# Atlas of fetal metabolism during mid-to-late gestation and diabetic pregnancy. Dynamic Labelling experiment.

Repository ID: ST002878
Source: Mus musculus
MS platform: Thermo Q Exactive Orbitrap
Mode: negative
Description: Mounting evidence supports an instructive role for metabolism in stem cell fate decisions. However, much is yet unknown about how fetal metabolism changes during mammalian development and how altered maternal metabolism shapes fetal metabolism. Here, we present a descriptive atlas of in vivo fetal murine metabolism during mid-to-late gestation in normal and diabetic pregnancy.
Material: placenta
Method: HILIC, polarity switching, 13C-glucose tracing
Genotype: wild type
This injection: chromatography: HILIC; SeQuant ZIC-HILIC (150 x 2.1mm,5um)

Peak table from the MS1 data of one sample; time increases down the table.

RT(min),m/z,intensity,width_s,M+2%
6.93,258.0281,7.9e4,13,-
6.93,179.9958,7.1e4,22,-
6.93,198.0065,7.1e4,22,-
6.93,367.0258,6.7e4,22,-
6.93,403.0982,6.1e4,25,-
6.93,134.0452,6.0e4,32,-
6.93,172.0602,5.7e4,16,-
6.93,218.0418,5.4e4,13,-
6.93,300.1193,4.4e4,22,-
6.93,205.0510,4.4e4,25,-
6.93,254.0144,3.6e4,28,-
6.93,235.1694,3.3e4,32,-
6.99,328.1154,2.0e5,21,-
6.99,256.0487,1.9e5,25,-
6.99,376.1340,1.8e5,18,-
6.99,397.0778,1.7e5,31,-
6.99,143.0335,1.5e5,31,-
6.99,456.0848,1.5e5,18,-
6.99,245.0768,1.1e5,12,-
6.99,323.0779,1.1e5,31,-
6.99,131.0447,9.8e4,19,-
6.99,213.0157,9.7e4,28,-
6.99,95.0124,7.9e4,31,-
6.99,331.1252,7.9e4,18,-
6.99,180.0580,7.5e4,13,-
6.99,114.0263,7.2e4,21,-
6.99,435.1718,6.7e4,24,-
6.99,396.0939,6.4e4,32,-
6.99,436.1575,5.8e4,18,-
6.99,318.0019,5.5e4,18,-
6.99,187.0599,5.4e4,57,-
6.99,396.0815,4.2e4,34,-
6.99,397.1142,3.3e4,18,-
7.04,327.0856,2.2e5,15,-
7.04,436.1110,2.1e5,15,-
7.04,364.0908,1.6e5,21,-
7.04,159.0648,1.2e5,21,-
7.04,302.0999,9.6e4,24,-
7.04,216.0503,8.9e4,22,-
7.04,378.1481,8.5e4,15,-
7.04,124.9995,7.4e4,28,-
7.04,272.0436,7.1e4,18,-
7.04,148.0318,6.1e4,28,-
7.04,341.1486,5.3e4,21,-
7.04,425.1093,3.8e4,22,-
7.04,77.9682,3.4e4,428,-
7.04,96.9834,3.0e4,92,-
7.09,78.9575,2.1e5,25,-
7.09,298.0226,1.7e5,15,-
7.09,385.0878,1.4e5,25,-
7.09,310.0900,1.4e5,15,-
7.09,310.1243,1.1e5,31,-
7.09,762.2070,8.8e4,15,-
7.09,171.0127,8.5e4,18,-
7.09,378.0834,6.3e4,22,-
7.09,89.0359,6.1e4,15,-
7.09,652.0999,4.2e4,18,-
7.13,756.1525,2.0e5,15,-
7.13,343.0803,1.4e5,18,-
7.13,880.1477,1.3e5,18,-
7.13,95.9788,1.3e5,1355,-
7.13,755.1332,1.3e5,18,-
7.13,163.9984,1.2e5,25,-
7.13,881.1650,1.2e5,18,-
7.13,254.0329,1.1e5,18,-
7.13,81.9514,1.0e5,12,-
7.13,751.0756,1.0e5,9,-
7.13,131.0334,8.9e4,50,-
7.13,380.0900,8.5e4,18,-
7.13,128.0060,7.7e4,12,-
7.13,152.0425,4.1e4,21,-
7.13,90.0174,3.7e4,25,-
7.13,103.9974,3.4e4,71,-
7.19,187.0710,2.0e5,12,-
7.19,313.1339,1.7e5,16,-
7.19,299.1003,1.3e5,21,-
7.19,438.1478,1.1e5,12,-
7.19,105.0364,9.6e4,34,-
7.19,169.0063,8.9e4,16,-
7.19,167.0101,8.4e4,18,-
7.19,637.1922,7.7e4,18,-
7.19,603.1228,7.1e4,13,-
7.19,478.1087,6.7e4,18,-
7.19,331.5537,6.6e4,19,-
7.19,167.0642,6.4e4,31,-
7.19,103.0387,3.5e4,38,-
7.24,366.0825,2.0e5,16,-
7.24,276.0846,1.6e5,9,-
7.24,173.0442,1.6e5,25,-
7.24,278.9978,1.2e5,19,-
7.24,96.9760,1.0e5,312,-
7.24,253.0557,1.0e5,16,-
7.24,234.9905,9.7e4,16,-
7.24,181.0435,9.5e4,13,-
7.24,294.0211,8.6e4,13,-
7.24,395.0786,7.3e4,13,-
7.24,191.0547,5.3e4,32,-
7.24,193.0341,5.3e4,19,-
7.24,319.0466,5.0e4,13,-
7.29,108.0110,2.1e5,19,-
7.29,125.0342,1.5e5,25,-
7.29,148.0705,1.2e5,22,-
7.29,253.0011,1.2e5,22,-
7.29,201.0199,9.4e4,13,-
7.29,393.0468,8.8e4,16,-
7.29,146.0575,7.7e4,22,-
7.29,101.0706,6.7e4,19,-
7.29,322.0204,6.3e4,13,-
7.29,646.0457,5.6e4,16,-
7.29,421.0779,5.5e4,16,-
7.29,72.9917,5.3e4,75,-
7.29,329.0295,3.9e4,60,-
7.29,107.0236,3.2e4,16,-
7.35,197.0538,1.8e5,13,-
7.35,521.0314,1.7e5,25,-
7.35,159.0285,1.7e5,13,-
7.35,395.0626,1.3e5,13,-
7.35,114.0183,1.3e5,32,-
7.35,272.9990,1.1e5,28,-
7.35,396.0172,9.4e4,25,-
7.35,356.9745,9.0e4,16,-
7.35,568.1530,8.5e4,28,-
7.35,286.9770,7.1e4,28,-
7.35,771.0599,6.4e4,19,-
7.35,521.1281,5.5e4,29,-
7.35,236.1043,2.7e4,29,-
7.40,693.1163,2.1e5,10,-
7.40,292.0578,1.8e5,16,-
7.40,266.0873,1.6e5,13,-
7.40,365.1341,1.2e5,25,-
7.40,273.0068,1.2e5,13,-
7.40,188.1028,9.2e4,22,-
7.40,245.0115,8.3e4,13,-
7.40,424.0319,8.1e4,25,-
7.40,443.1389,4.8e4,35,-
7.40,187.1074,4.3e4,13,-
7.40,251.0512,3.9e4,44,-
7.40,242.0967,3.5e4,22,-
7.40,141.0906,1.8e4,19,-
7.46,382.1206,2.1e5,12,-
7.46,385.0609,1.3e5,25,-
7.46,145.0968,7.0e4,22,-
7.46,259.0564,6.3e4,12,-
7.46,129.0565,6.1e4,19,-
7.46,538.0811,5.9e4,22,-
7.51,333.0581,1.7e5,35,-
7.51,73.5678,1.6e5,25,-
7.51,665.1107,1.4e5,13,-
7.51,433.0552,1.3e5,13,-
7.51,396.1131,9.1e4,54,-
7.51,471.0878,7.3e4,9,-
7.51,411.0733,6.7e4,16,-
7.51,562.0339,6.6e4,19,-
7.51,594.1796,6.3e4,9,-
7.51,268.0125,5.7e4,32,-
7.51,73.5666,4.5e4,25,-
7.51,73.6792,3.5e4,19,-
7.51,873.1872,3.2e4,19,-
7.51,299.1187,2.3e4,19,-
7.55,121.0393,2.2e5,32,-
7.55,949.1662,2.1e5,22,-
7.55,987.1992,1.4e5,19,-
7.55,462.0908,1.4e5,12,-
7.55,286.0727,1.4e5,31,-
7.55,657.1780,1.0e5,22,-
7.55,324.1126,9.8e4,31,-
7.55,639.1625,5.3e4,25,-
7.55,540.0960,4.3e4,25,-
7.55,566.1110,4.3e4,13,-
7.55,137.0093,3.8e4,25,-
7.55,972.1510,3.0e4,13,-
7.55,138.0546,2.5e4,19,-
7.61,576.1368,1.7e5,13,-
7.61,601.1279,1.5e5,25,-
7.61,341.1074,1.5e5,22,-
7.61,639.1393,1.4e5,13,-
7.61,534.1292,1.4e5,16,-
7.61,170.0191,1.3e5,31,-
7.61,136.0059,1.2e5,28,-
7.61,585.1658,1.2e5,13,-
7.61,346.0740,9.9e4,22,-
7.61,578.1432,8.6e4,13,-
7.61,517.1221,8.6e4,25,-
7.61,187.9985,8.6e4,22,-
7.61,625.1642,8.3e4,25,-
7.61,290.0616,8.2e4,31,-
7.61,314.0615,7.9e4,16,-
7.61,520.1493,7.4e4,13,-
7.61,71.5148,7.2e4,25,-
7.61,218.0094,6.8e4,13,-
7.61,226.0323,6.5e4,22,-
7.61,527.1395,6.0e4,13,-
7.61,464.1061,5.7e4,16,-
7.61,618.1494,5.5e4,25,-
7.61,302.0539,4.9e4,25,-
7.61,542.1133,4.3e4,35,-
7.61,137.9852,3.9e4,25,-
7.61,312.0555,3.1e4,25,-
7.61,170.0274,2.6e4,25,-
7.66,471.1034,1.9e5,16,-
